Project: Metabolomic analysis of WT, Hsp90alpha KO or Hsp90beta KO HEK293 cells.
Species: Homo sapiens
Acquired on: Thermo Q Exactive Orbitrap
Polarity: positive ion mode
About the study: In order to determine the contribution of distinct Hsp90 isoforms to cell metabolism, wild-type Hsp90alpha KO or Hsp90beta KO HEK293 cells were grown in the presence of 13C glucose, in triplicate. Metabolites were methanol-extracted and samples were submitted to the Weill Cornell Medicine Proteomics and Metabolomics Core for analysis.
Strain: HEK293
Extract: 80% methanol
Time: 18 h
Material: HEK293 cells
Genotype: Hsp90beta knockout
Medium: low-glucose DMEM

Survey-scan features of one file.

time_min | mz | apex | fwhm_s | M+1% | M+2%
17.13 | 665.128 | 4.4e5 | 12 | 27 | 16
17.19 | 74.096 | 7.4e5 | 40 | 6 | -
17.30 | 80.049 | 8.3e5 | 40 | - | -
17.39 | 102.128 | 6.9e6 | 30 | - | -
17.39 | 163.133 | 2.0e6 | 445 | - | -
17.39 | 132.102 | 5.5e5 | 9 | - | -
17.41 | 114.091 | 8.6e5 | 348 | - | -
17.43 | 130.159 | 3.3e6 | 327 | - | -
17.43 | 88.112 | 5.5e5 | 334 | - | -
17.45 | 74.096 | 7.8e5 | 9 | - | -
17.47 | 108.081 | 8.7e5 | 177 | - | -
17.47 | 80.049 | 8.5e5 | 9 | - | -
17.47 | 164.930 | 4.9e5 | 20 | - | -
17.47 | 103.131 | 4.8e5 | 332 | 4 | -
18.23 | 124.087 | 1.3e6 | 10 | 9 | -
18.32 | 197.001 | 4.4e5 | 18 | 5 | -
19.05 | 98.071 | 6.7e5 | 63 | 5 | -
19.24 | 124.087 | 1.7e6 | 25 | 8 | -
19.60 | 83.060 | 2.4e6 | 4 | - | -
19.60 | 74.060 | 2.0e6 | 5 | - | -
19.62 | 371.315 | 2.1e6 | 28 | 25 | 4
19.62 | 161.082 | 8.5e5 | 11 | - | -
19.62 | 135.079 | 7.1e5 | 10 | - | -
19.64 | 124.087 | 7.3e7 | 11 | 8 | -
19.64 | 123.079 | 7.6e6 | 10 | 6 | 11
19.64 | 126.102 | 5.0e6 | 12 | 7 | -
19.64 | 81.045 | 1.9e6 | 11 | 4 | -
19.64 | 99.079 | 1.9e6 | 11 | - | -
19.64 | 163.098 | 1.5e6 | 11 | 10 | -
19.64 | 111.092 | 1.5e6 | 12 | - | -
19.64 | 103.086 | 1.4e6 | 12 | 5 | -
19.64 | 82.052 | 1.3e6 | 10 | - | -
19.64 | 178.109 | 1.1e6 | 12 | 8 | -
19.64 | 114.091 | 8.6e5 | 30 | - | -
19.64 | 155.129 | 7.1e5 | 12 | 9 | -
19.64 | 388.341 | 7.0e5 | 42 | 26 | -
19.64 | 158.154 | 6.0e5 | 34 | 11 | -
19.64 | 97.063 | 5.5e5 | 11 | - | -
19.64 | 98.047 | 5.2e5 | 11 | - | -
19.64 | 145.097 | 4.9e5 | 12 | - | -
